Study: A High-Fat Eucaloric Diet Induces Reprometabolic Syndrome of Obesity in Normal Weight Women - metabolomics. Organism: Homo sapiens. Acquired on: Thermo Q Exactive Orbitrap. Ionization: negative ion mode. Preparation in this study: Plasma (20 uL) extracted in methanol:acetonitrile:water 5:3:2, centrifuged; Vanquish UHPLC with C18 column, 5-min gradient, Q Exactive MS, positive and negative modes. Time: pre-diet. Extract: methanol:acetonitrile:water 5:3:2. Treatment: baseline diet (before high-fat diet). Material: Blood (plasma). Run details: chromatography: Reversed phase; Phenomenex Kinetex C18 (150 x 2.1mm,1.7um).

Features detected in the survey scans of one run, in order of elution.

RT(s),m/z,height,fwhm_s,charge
119,473.283,1.4e5,3,-
119,604.363,1.1e5,7,-
119,277.145,9.8e4,4,-
119,646.335,8.6e4,6,-
119,590.347,7.4e4,7,-
119,419.230,6.9e4,6,-
119,373.242,6.8e4,12,-
119,636.262,6.7e4,6,-
119,660.351,6.6e4,5,-
119,371.084,6.1e4,4,-
119,353.217,5.9e4,3,-
119,473.328,5.2e4,3,-
119,918.548,4.7e4,12,-
119,284.108,4.5e4,2,-
119,554.303,4.4e4,3,-
119,286.087,4.4e4,3,-
119,225.113,5.3e4,8,-
119,197.118,3.8e4,7,-
120,102.018,3.3e4,5,-
120,474.287,4.4e4,2,-
120,632.319,1.1e5,6,1
120,305.180,5.4e4,9,-
121,270.208,1.6e5,3,-
121,343.213,1.2e5,4,-
121,269.176,8.3e4,12,-
121,299.198,6.2e4,2,-
121,431.247,5.7e4,11,-
121,281.176,4.7e4,6,-
121,497.129,4.6e4,4,-
121,281.140,4.2e4,5,-
121,257.133,4.1e4,7,-
121,313.214,4.0e4,1,-
121,483.246,3.5e4,3,-
121,504.310,7.1e4,6,-
121,528.274,5.9e4,4,-
121,357.087,4.9e4,7,-
121,268.192,4.9e4,5,-
121,80.024,4.8e4,7,-
121,209.118,2.4e5,8,-
121,199.170,1.8e5,4,-
121,498.263,7.1e4,2,-
121,248.961,6.0e4,11,-
121,262.976,5.8e4,9,-
121,507.157,5.4e4,6,-
121,211.134,4.8e4,7,-
121,505.106,4.7e4,8,-
122,478.294,2.5e5,5,1
122,215.165,2.3e5,11,-
122,211.127,1.1e5,10,-
122,599.321,6.6e4,4,-
122,417.232,5.7e4,9,-
122,313.121,5.1e4,2,-
122,297.047,2.0e5,2,-
122,125.096,6.0e4,4,-
122,433.237,5.2e4,3,-
122,315.058,4.8e4,2,-
123,153.091,2.6e5,4,-
123,215.051,1.5e5,2,-
123,191.107,9.7e4,8,-
123,291.161,6.1e4,4,-
123,112.986,3.9e4,5,-
123,525.201,3.2e4,2,-
123,179.071,3.3e4,2,-
123,521.119,6.5e4,8,-
123,198.931,3.6e4,6,-
123,313.165,3.3e4,3,-
124,802.561,1.6e5,22,1
124,626.347,9.4e4,5,-
124,299.187,7.4e4,5,-
124,94.509,3.4e4,6,-
124,503.109,2.8e5,7,1
124,311.118,1.9e5,6,-
124,213.149,1.8e5,10,-
124,184.915,1.2e5,17,-
124,319.195,5.8e4,7,-
124,448.167,4.7e4,5,-
124,87.842,3.5e4,9,-
125,419.152,2.5e5,13,-
125,224.027,2.3e5,2,-
125,285.066,2.1e5,2,-
125,225.025,2.0e5,2,-
125,91.021,1.2e5,2,-
125,155.107,9.7e4,7,-
125,226.181,7.9e4,2,-
125,102.955,7.5e4,20,-
125,552.331,6.6e4,7,-
125,422.258,4.8e4,9,-
125,112.986,4.6e4,8,-
125,287.080,4.4e4,4,-
125,487.198,4.3e4,3,-
125,141.010,3.6e4,8,-
125,580.363,3.4e5,10,1
125,359.263,2.2e5,8,1
125,286.203,1.7e5,3,-
125,876.577,1.4e5,26,1
125,271.192,1.4e5,3,-
125,421.263,1.0e5,18,-
125,612.331,7.4e4,8,-
125,319.177,4.7e4,11,-
125,295.192,4.1e4,3,-
